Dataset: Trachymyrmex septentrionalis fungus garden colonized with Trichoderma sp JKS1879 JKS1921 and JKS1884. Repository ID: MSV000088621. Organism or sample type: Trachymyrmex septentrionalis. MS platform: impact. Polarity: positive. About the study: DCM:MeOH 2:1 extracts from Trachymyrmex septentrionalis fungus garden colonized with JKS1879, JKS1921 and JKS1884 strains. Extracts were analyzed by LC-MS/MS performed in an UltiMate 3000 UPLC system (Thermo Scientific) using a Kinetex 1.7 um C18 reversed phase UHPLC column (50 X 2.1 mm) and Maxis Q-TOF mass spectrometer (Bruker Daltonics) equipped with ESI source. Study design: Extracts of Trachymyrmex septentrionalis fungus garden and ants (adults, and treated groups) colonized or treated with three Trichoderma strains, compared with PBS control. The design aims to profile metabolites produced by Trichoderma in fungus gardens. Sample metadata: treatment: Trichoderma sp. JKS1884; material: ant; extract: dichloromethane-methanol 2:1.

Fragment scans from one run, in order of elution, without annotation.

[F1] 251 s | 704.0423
Peak	Product m/z	Rel. Int.
1	164.131	59
2	253.070	59
3	316.955	79
4	369.221	75
5	373.943	64
6	390.010	57
7	392.031	60
8	403.143	54
9	442.043	57
10	503.159	59
11	531.161	75
12	534.320	67
13	585.317	62
14	602.034	145
15	640.999	54
16	644.007	999
17	646.017	56
18	678.993	56

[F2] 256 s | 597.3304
Peak	Product m/z	Rel. Int.
1	106.080	30
2	131.010	26
3	189.068	28
4	243.093	205
5	261.100	999
6	262.115	79
7	263.105	32
8	265.092	34
9	279.085	37
10	279.111	96
11	283.079	35
12	301.130	28
13	411.202	351
14	412.205	45
15	413.207	45
16	429.209	163
17	430.219	36
18	539.346	26

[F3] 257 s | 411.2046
Peak	Product m/z	Rel. Int.
1	95.086	25
2	109.112	24
3	140.145	34
4	141.133	33
5	151.987	23
6	158.112	23
7	158.930	23
8	207.089	67
9	219.097	54
10	220.101	37
11	225.079	113
12	243.090	172
13	243.206	22
14	261.101	999
15	262.100	64
16	279.111	71
17	359.252	23
18	409.259	22

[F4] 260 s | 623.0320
Peak	Product m/z	Rel. Int.
1	287.948	44
2	289.944	72
3	290.927	42
4	331.954	104
5	351.959	77
6	373.964	42
7	393.971	218
8	413.977	132
9	415.973	129
10	455.987	198
11	457.983	60
12	475.994	201
13	477.989	375
14	478.987	43
15	540.006	999
16	541.008	114
17	558.017	326
18	623.033	878

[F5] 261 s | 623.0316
Peak	Product m/z	Rel. Int.
1	289.945	54
2	291.938	38
3	331.955	111
4	351.961	84
5	353.953	45
6	393.970	191
7	413.976	136
8	415.972	120
9	455.988	187
10	457.981	50
11	475.994	198
12	477.989	341
13	478.987	40
14	540.005	958
15	541.008	115
16	558.017	325
17	559.019	39
18	623.033	999

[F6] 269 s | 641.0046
Peak	Product m/z	Rel. Int.
1	202.112	116
2	211.041	98
3	268.979	119
4	270.140	91
5	331.155	104
6	334.975	95
7	415.951	94
8	452.899	94
9	518.005	99
10	549.112	89
11	582.019	115
12	602.024	999
13	603.026	467
14	604.045	94
15	617.959	91
16	620.009	95
17	622.027	106
18	641.008	95

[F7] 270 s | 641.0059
Peak	Product m/z	Rel. Int.
1	231.097	315
2	261.101	96
3	323.056	99
4	349.161	88
5	367.151	98
6	375.139	90
7	379.062	118
8	433.194	170
9	441.174	94
10	457.194	87
11	459.215	109
12	483.120	104
13	502.365	98
14	563.589	91
15	582.030	178
16	602.018	999
17	603.028	148
18	639.194	101

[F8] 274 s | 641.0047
Peak	Product m/z	Rel. Int.
1	125.975	44
2	147.037	47
3	149.064	53
4	218.098	53
5	284.179	46
6	390.991	50
7	428.801	44
8	451.198	47
9	455.979	47
10	540.005	74
11	561.999	53
12	582.026	116
13	602.016	999
14	602.203	45
15	603.037	110
16	622.029	45
17	637.970	56
18	641.007	137

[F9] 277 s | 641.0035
Peak	Product m/z	Rel. Int.
1	125.983	127
2	163.039	120
3	164.931	99
4	207.127	104
5	289.016	111
6	312.133	117
7	318.990	118
8	331.981	102
9	370.950	108
10	410.847	124
11	518.881	104
12	540.011	144
13	562.019	181
14	582.025	135
15	597.908	122
16	602.027	999
17	603.022	344
18	603.083	106

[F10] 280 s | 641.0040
Peak	Product m/z	Rel. Int.
1	208.970	45
2	229.031	47
3	250.183	45
4	288.197	47
5	301.053	65
6	332.072	45
7	355.182	53
8	367.180	46
9	410.993	51
10	503.363	44
11	527.998	43
12	535.040	53
13	540.030	57
14	582.015	108
15	602.024	999
16	603.019	132
17	604.030	69
18	641.009	145

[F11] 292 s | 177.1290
Peak	Product m/z	Rel. Int.
1	107.055	999
2	108.059	185
3	132.078	66
4	133.063	91
5	135.087	172
6	149.027	88
7	163.033	61
8	168.980	41
9	172.962	51

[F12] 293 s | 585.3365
Peak	Product m/z	Rel. Int.
1	101.068	59
2	109.068	43
3	115.044	78
4	122.001	45
5	123.124	238
6	159.068	132
7	184.070	59
8	184.995	47
9	202.107	63
10	203.106	44
11	205.039	46
12	216.123	999
13	217.125	114
14	371.220	49
15	372.219	48
16	475.988	46
17	558.015	253
18	585.338	107

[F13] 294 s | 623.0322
Peak	Product m/z	Rel. Int.
1	289.944	62
2	290.928	46
3	331.953	127
4	351.960	106
5	353.953	50
6	373.963	47
7	393.970	222
8	413.978	139
9	415.972	137
10	455.986	209
11	457.983	66
12	475.993	225
13	477.989	404
14	540.007	999
15	541.008	122
16	558.016	333
17	559.017	51
18	623.032	991

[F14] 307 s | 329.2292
Peak	Product m/z	Rel. Int.
1	123.121	74
2	153.108	56
3	153.138	88
4	156.033	74
5	157.120	58
6	171.020	71
7	187.073	82
8	202.109	56
9	205.151	61
10	222.068	60
11	255.049	55
12	302.849	66
13	307.892	75
14	329.229	999

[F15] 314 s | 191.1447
Peak	Product m/z	Rel. Int.
1	103.060	50
2	104.063	31
3	107.055	999
4	108.055	89
5	121.068	487
6	122.071	43
7	135.085	57
8	149.099	112

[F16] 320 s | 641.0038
Peak	Product m/z	Rel. Int.
1	117.076	77
2	135.085	77
3	142.938	74
4	225.966	84
5	257.114	71
6	273.099	108
7	287.105	79
8	313.046	71
9	459.074	74
10	471.177	79
11	477.042	77
12	541.215	83
13	563.277	79
14	598.262	103
15	602.023	999
16	603.032	251
17	622.011	96
18	641.003	201

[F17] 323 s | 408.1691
Peak	Product m/z	Rel. Int.
1	121.032	256
2	139.035	23
3	149.063	999
4	150.067	85
5	167.073	102
6	195.102	56
7	217.085	92
8	223.027	20
9	241.037	66
10	259.049	496
11	260.051	48
12	269.070	52
13	277.059	33
14	287.081	158
15	297.101	102
16	315.112	456
17	316.115	50
18	333.121	31

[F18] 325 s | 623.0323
Peak	Product m/z	Rel. Int.
1	269.939	52
2	289.944	74
3	290.929	46
4	331.954	122
5	351.960	88
6	353.955	47
7	393.969	232
8	413.978	151
9	415.972	137
10	455.987	197
11	457.983	62
12	475.993	221
13	477.989	410
14	478.989	55
15	540.006	999
16	541.009	141
17	558.018	343
18	623.032	918

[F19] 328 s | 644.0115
Peak	Product m/z	Rel. Int.
1	136.127	50
2	146.991	57
3	155.010	64
4	191.034	62
5	198.101	51
6	203.060	55
7	229.025	52
8	283.018	269
9	286.991	999
10	305.007	86
11	306.008	52
12	361.277	134
13	371.068	72
14	461.198	70
15	479.205	68
16	602.022	143
17	641.272	246
18	642.288	149

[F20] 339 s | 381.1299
Peak	Product m/z	Rel. Int.
1	120.037	71
2	133.969	55
3	147.057	64
4	153.053	55
5	163.033	63
6	194.122	80
7	194.933	65
8	214.106	60
9	230.061	90
10	243.050	68
11	245.932	53
12	247.943	70
13	265.945	83
14	293.102	55
15	305.092	69
16	331.223	69
17	353.141	67
18	381.128	999

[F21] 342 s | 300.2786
Peak	Product m/z	Rel. Int.
1	140.146	725
2	144.096	166
3	144.968	176
4	195.176	162
5	202.110	283
6	209.152	408
7	211.113	153
8	211.143	201
9	232.974	194
10	235.164	157
11	236.174	153
12	253.196	210
13	253.248	201
14	257.243	214
15	282.278	668
16	283.284	210
17	297.104	999
18	298.307	333

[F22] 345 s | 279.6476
Peak	Product m/z	Rel. Int.
1	104.113	159
2	125.005	286
3	137.136	54
4	149.018	82
5	167.022	110
6	181.028	204
7	184.074	999
8	185.076	102
9	190.964	87
10	198.965	96
11	216.981	319
12	217.983	58
13	224.100	52
14	228.980	91
15	240.100	776
16	244.026	59
17	246.989	80
18	258.042	98

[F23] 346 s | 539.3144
Peak	Product m/z	Rel. Int.
1	140.059	53
2	146.985	864
3	151.157	56
4	165.130	88
5	184.077	131
6	240.099	117
7	299.127	77
8	321.265	51
9	337.272	926
10	359.257	151
11	360.262	55
12	367.257	93
13	370.271	52
14	458.200	52
15	473.188	60
16	483.248	999
17	502.264	64
18	537.603	93

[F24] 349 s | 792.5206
Peak	Product m/z	Rel. Int.
1	96.017	21
2	104.111	52
3	105.114	24
4	184.072	68
5	258.114	39
6	278.060	19
7	348.229	23
8	483.246	117
9	485.264	29
10	493.286	29
11	520.334	30
12	521.361	36
13	523.262	19
14	542.325	69
15	648.428	29
16	674.332	20
17	735.339	20
18	792.523	999

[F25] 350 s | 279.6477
Peak	Product m/z	Rel. Int.
1	104.112	160
2	112.998	52
3	125.005	54
4	149.014	121
5	163.018	51
6	167.024	38
7	181.031	48
8	184.047	42
9	184.075	999
10	185.080	43
11	190.965	89
12	198.963	36
13	210.972	49
14	216.976	188
15	219.058	46
16	228.980	121
17	240.101	103
18	246.987	43

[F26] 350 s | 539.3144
Peak	Product m/z	Rel. Int.
1	104.112	344
2	125.007	24
3	146.984	127
4	184.077	35
5	240.096	35
6	256.129	59
7	337.272	129
8	439.218	23
9	473.200	40
10	483.246	999
11	484.248	154
12	502.326	45
13	536.625	31
14	537.617	21

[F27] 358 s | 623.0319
Peak	Product m/z	Rel. Int.
1	287.950	45
2	289.943	83
3	290.928	42
4	331.954	113
5	351.958	94
6	353.956	49
7	393.970	221
8	395.967	44
9	413.975	127
10	415.971	131
11	455.987	189
12	457.984	73
13	475.994	218
14	477.988	395
15	540.007	999
16	541.008	119
17	558.017	318
18	623.032	953

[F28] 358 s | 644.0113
Peak	Product m/z	Rel. Int.
1	122.064	70
2	140.080	75
3	170.086	64
4	188.094	595
5	189.093	72
6	206.106	156
7	220.039	117
8	286.077	59
9	294.068	104
10	319.223	60
11	339.288	999
12	340.286	104
13	540.014	56
14	540.307	61
15	558.317	287
16	559.316	74
17	602.020	59
18	644.008	91

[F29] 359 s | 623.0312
Peak	Product m/z	Rel. Int.
1	125.996	43
2	289.944	77
3	331.954	116
4	351.959	83
5	353.955	50
6	393.971	199
7	395.966	44
8	413.976	111
9	415.972	135
10	455.989	179
11	457.983	53
12	475.992	218
13	477.989	368
14	478.986	52
15	540.005	999
16	541.009	105
17	558.017	347
18	623.032	872

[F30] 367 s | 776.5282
Peak	Product m/z	Rel. Int.
1	131.087	19
2	140.997	21
3	145.053	19
4	184.076	207
5	185.076	18
6	211.141	27
7	216.182	21
8	297.136	17
9	339.295	48
10	439.261	18
11	459.245	20
12	475.167	22
13	475.213	27
14	489.298	18
15	502.301	17
16	503.304	24
17	524.349	17
18	776.526	999

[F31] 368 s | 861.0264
Peak	Product m/z	Rel. Int.
1	296.197	250
2	300.155	395
3	381.249	404
4	398.235	145
5	413.238	525
6	498.291	999
7	499.288	259
8	509.309	408
9	510.311	160
10	544.338	293
11	545.335	286
12	594.362	263
13	612.405	553
14	613.411	248
15	711.404	408
16	712.406	261
17	810.469	235
18	825.524	287

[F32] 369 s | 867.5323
Peak	Product m/z	Rel. Int.
1	296.197	196
2	300.155	270
3	381.249	298
4	413.238	466
5	498.292	999
6	499.294	273
7	509.308	146
8	523.323	218
9	608.377	349
10	609.380	130
11	612.409	799
12	613.411	273
13	711.404	676
14	712.407	258
15	736.437	162
16	810.474	295
17	839.537	478
18	840.541	217

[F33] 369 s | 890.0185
Peak	Product m/z	Rel. Int.
1	282.146	49
2	300.154	87
3	413.239	137
4	498.290	270
5	499.293	90
6	544.336	113
7	612.409	51
8	634.389	244
9	635.388	68
10	711.402	194
11	712.406	86
12	810.472	61
13	861.516	130
14	862.524	88
15	886.506	216
16	887.002	164
17	887.516	167
18	890.017	999

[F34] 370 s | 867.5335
Peak	Product m/z	Rel. Int.
1	296.197	214
2	300.156	288
3	381.248	315
4	413.239	477
5	498.292	999
6	499.294	275
7	509.308	136
8	523.322	222
9	608.375	331
10	612.408	715
11	613.410	251
12	626.353	121
13	711.404	613
14	712.406	233
15	736.435	138
16	810.472	243
17	839.537	332
18	840.539	182

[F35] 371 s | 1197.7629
Peak	Product m/z	Rel. Int.
1	104.114	35
2	166.090	12
3	245.181	11
4	282.195	12
5	342.227	10
6	355.230	10
7	441.226	19
8	455.243	11
9	522.370	12
10	523.365	12
11	544.340	73
12	545.329	21
13	546.374	12
14	554.352	12
15	742.388	13
16	955.593	11
17	1066.691	14
18	1197.764	999

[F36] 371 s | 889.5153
Peak	Product m/z	Rel. Int.
1	282.146	172
2	300.151	288
3	413.239	424
4	498.292	999
5	499.296	149
6	544.330	224
7	545.336	137
8	612.417	231
9	634.393	387
10	635.390	219
11	711.403	355
12	712.408	221
13	861.522	308
14	862.528	210
15	886.513	241
16	887.011	236
17	887.512	265
18	889.522	717

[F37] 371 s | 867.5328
Peak	Product m/z	Rel. Int.
1	296.196	298
2	300.155	208
3	381.248	433
4	399.223	336
5	413.240	342
6	484.274	426
7	498.290	999
8	499.295	272
9	509.310	215
10	523.322	267
11	608.377	363
12	612.408	736
13	613.407	257
14	711.404	719
15	712.408	293
16	736.436	163
17	810.474	278
18	839.538	352

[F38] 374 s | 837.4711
Peak	Product m/z	Rel. Int.
1	142.091	85
2	185.093	77
3	257.113	216
4	258.115	75
5	271.129	999
6	272.135	182
7	284.160	145
8	342.203	85
9	356.218	162
10	369.213	137
11	370.197	364
12	371.194	60
13	383.236	111
14	384.214	764
15	385.213	157
16	455.255	171
17	469.264	452
18	470.260	126

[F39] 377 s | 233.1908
Peak	Product m/z	Rel. Int.
1	107.054	999
2	108.058	84
3	121.069	115
4	135.084	374
5	136.086	51
6	149.097	43
7	163.113	100

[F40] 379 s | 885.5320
Peak	Product m/z	Rel. Int.
1	296.198	210
2	300.156	387
3	381.249	171
4	399.223	212
5	413.240	999
6	414.243	168
7	498.291	783
8	512.308	991
9	513.311	254
10	612.410	258
11	626.421	166
12	634.392	477
13	635.391	223
14	711.406	234
15	725.421	386
16	726.418	171
17	861.518	296
18	862.516	161

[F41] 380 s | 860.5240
Peak	Product m/z	Rel. Int.
1	184.074	163
2	256.128	183
3	296.198	266
4	355.199	560
5	381.250	504
6	440.253	999
7	441.248	330
8	442.261	252
9	509.307	251
10	612.405	579
11	613.412	196
12	626.427	760
13	627.419	199
14	653.365	348
15	654.364	171
16	667.375	263
17	809.458	166
18	823.463	166

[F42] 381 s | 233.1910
Peak	Product m/z	Rel. Int.
1	107.054	999
2	108.057	67
3	121.069	65
4	135.084	397
5	136.090	54
6	149.096	23
7	163.114	221
8	164.117	55

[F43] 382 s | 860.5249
Peak	Product m/z	Rel. Int.
1	256.131	141
2	296.198	254
3	355.197	567
4	381.250	495
5	440.248	736
6	441.251	348
7	442.263	167
8	509.307	277
9	568.306	136
10	626.423	999
11	627.424	296
12	653.363	457
13	654.368	167
14	666.419	131
15	724.396	212
16	725.402	153
17	809.455	298
18	810.452	140

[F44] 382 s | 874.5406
Peak	Product m/z	Rel. Int.
1	296.197	173
2	300.155	297
3	381.249	268
4	412.255	177
5	413.239	481
6	498.291	999
7	499.295	277
8	509.308	136
9	523.323	183
10	608.377	290
11	612.408	566
12	613.412	204
13	626.353	112
14	725.421	577
15	726.424	244
16	824.490	161
17	839.538	297
18	840.541	141

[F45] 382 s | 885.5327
Peak	Product m/z	Rel. Int.
1	282.144	119
2	296.197	171
3	300.155	336
4	381.251	88
5	413.238	491
6	414.241	108
7	498.291	999
8	499.294	240
9	612.407	132
10	626.352	98
11	634.390	413
12	635.392	145
13	725.421	435
14	726.421	248
15	824.490	120
16	839.541	72
17	861.517	335
18	862.528	153

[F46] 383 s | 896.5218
Peak	Product m/z	Rel. Int.
1	211.142	209
2	282.143	186
3	296.195	284
4	300.153	440
5	413.243	498
6	498.289	999
7	499.286	170
8	499.313	208
9	626.356	209
10	634.390	337
11	635.385	304
12	725.420	520
13	726.420	166
14	824.500	221
15	861.521	380
16	862.522	252
17	893.521	326
18	896.526	798

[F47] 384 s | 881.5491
Peak	Product m/z	Rel. Int.
1	296.197	165
2	300.155	310
3	381.250	260
4	413.239	530
5	498.292	150
6	509.307	106
7	512.308	999
8	513.311	352
9	523.320	155
10	608.377	259
11	626.427	582
12	627.426	193
13	725.421	347
14	726.424	133
15	736.439	153
16	824.488	164
17	853.551	284
18	854.555	129

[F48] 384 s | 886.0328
Peak	Product m/z	Rel. Int.
1	296.197	358
2	300.156	667
3	381.249	345
4	413.238	815
5	414.244	285
6	498.291	736
7	499.297	255
8	512.308	999
9	513.311	566
10	608.377	276
11	612.406	243
12	626.416	436
13	627.428	288
14	634.390	377
15	711.402	300
16	725.420	397
17	853.552	221
18	875.532	228

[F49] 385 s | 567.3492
Peak	Product m/z	Rel. Int.
1	101.077	147
2	128.073	134
3	214.157	44
4	228.134	58
5	242.151	29
6	256.130	999
7	257.132	167
8	341.215	56
9	369.213	196
10	370.217	47
11	482.296	34

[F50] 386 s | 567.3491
Peak	Product m/z	Rel. Int.
1	100.075	31
2	101.077	186
3	128.076	154
4	129.069	24
5	214.159	92
6	228.135	96
7	229.148	25
8	242.152	28
9	256.129	999
10	257.131	118
11	258.139	28
12	271.130	69
13	272.129	22
14	342.216	28
15	355.229	35
16	369.212	227
17	384.210	28
18	565.646	43

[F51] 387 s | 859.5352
Peak	Product m/z	Rel. Int.
1	284.160	348
2	296.197	283
3	327.202	137
4	381.249	302
5	397.246	457
6	398.239	130
7	482.298	999
8	483.298	246
9	509.314	155
10	523.323	294
11	608.378	296
12	612.406	649
13	613.409	258
14	695.407	429
15	696.409	220
16	794.476	152
17	839.531	278
18	840.538	125

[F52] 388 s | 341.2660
Peak	Product m/z	Rel. Int.
1	147.117	52
2	149.141	79
3	163.031	73
4	163.152	54
5	190.178	67
6	216.124	80
7	265.930	60
8	341.268	999

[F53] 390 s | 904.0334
Peak	Product m/z	Rel. Int.
1	300.153	153
2	381.251	95
3	413.236	436
4	414.237	104
5	498.293	146
6	512.309	465
7	513.310	161
8	634.394	185
9	648.410	122
10	725.420	110
11	739.435	170
12	838.521	94
13	861.516	136
14	862.537	85
15	900.525	161
16	901.033	112
17	901.530	133
18	904.037	999

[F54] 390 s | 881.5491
Peak	Product m/z	Rel. Int.
1	296.196	162
2	300.156	357
3	381.250	283
4	412.255	175
5	413.239	654
6	414.242	165
7	498.291	322
8	512.308	999
9	513.311	325
10	523.326	204
11	608.378	274
12	612.409	496
13	613.410	180
14	626.425	146
15	725.423	192
16	739.439	401
17	740.439	153
18	839.533	279

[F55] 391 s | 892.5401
Peak	Product m/z	Rel. Int.
1	296.198	171
2	300.154	496
3	381.249	150
4	413.237	544
5	414.241	207
6	498.293	398
7	512.307	999
8	513.312	256
9	612.412	124
10	626.425	92
11	634.392	234
12	648.401	127
13	711.399	101
14	725.429	145
15	739.433	297
16	861.526	149
17	862.517	93
18	875.525	92

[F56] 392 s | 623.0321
Peak	Product m/z	Rel. Int.
1	269.936	42
2	289.944	67
3	324.229	45
4	331.953	103
5	351.960	88
6	353.954	40
7	393.971	225
8	413.978	113
9	415.971	139
10	455.988	209
11	457.981	69
12	475.993	220
13	477.989	408
14	478.990	49
15	540.006	967
16	541.008	112
17	558.017	310
18	623.033	999

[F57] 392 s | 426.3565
Peak	Product m/z	Rel. Int.
1	95.091	42
2	109.106	47
3	135.120	41
4	144.105	164
5	157.052	28
6	247.242	30
7	255.163	48
8	265.252	79
9	269.173	36
10	283.195	53
11	297.203	43
12	311.224	30
13	324.329	92
14	325.321	32
15	367.283	118
16	368.288	45
17	369.290	32
18	426.356	999

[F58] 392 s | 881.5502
Peak	Product m/z	Rel. Int.
1	296.196	298
2	300.155	568
3	381.249	502
4	413.240	793
5	414.243	255
6	498.292	959
7	499.295	243
8	512.307	999
9	513.308	293
10	537.335	329
11	612.406	694
12	613.413	239
13	622.392	410
14	626.423	594
15	711.407	425
16	725.421	332
17	853.549	276
18	867.568	263

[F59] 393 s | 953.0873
Peak	Product m/z	Rel. Int.
1	270.142	83
2	282.181	110
3	355.196	299
4	356.224	67
5	374.237	114
6	440.252	369
7	441.249	113
8	523.320	93
9	568.308	106
10	653.363	252
11	654.365	95
12	738.412	394
13	739.418	99
14	768.501	999
15	769.503	537
16	770.509	105
17	851.497	101
18	852.506	103

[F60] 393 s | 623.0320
Peak	Product m/z	Rel. Int.
1	269.940	45
2	289.943	61
3	291.938	49
4	331.953	118
5	351.960	79
6	353.955	47
7	393.970	225
8	413.977	140
9	415.971	134
10	455.986	175
11	457.984	57
12	475.994	219
13	477.989	375
14	478.986	44
15	540.006	999
16	541.009	123
17	558.016	311
18	623.033	929
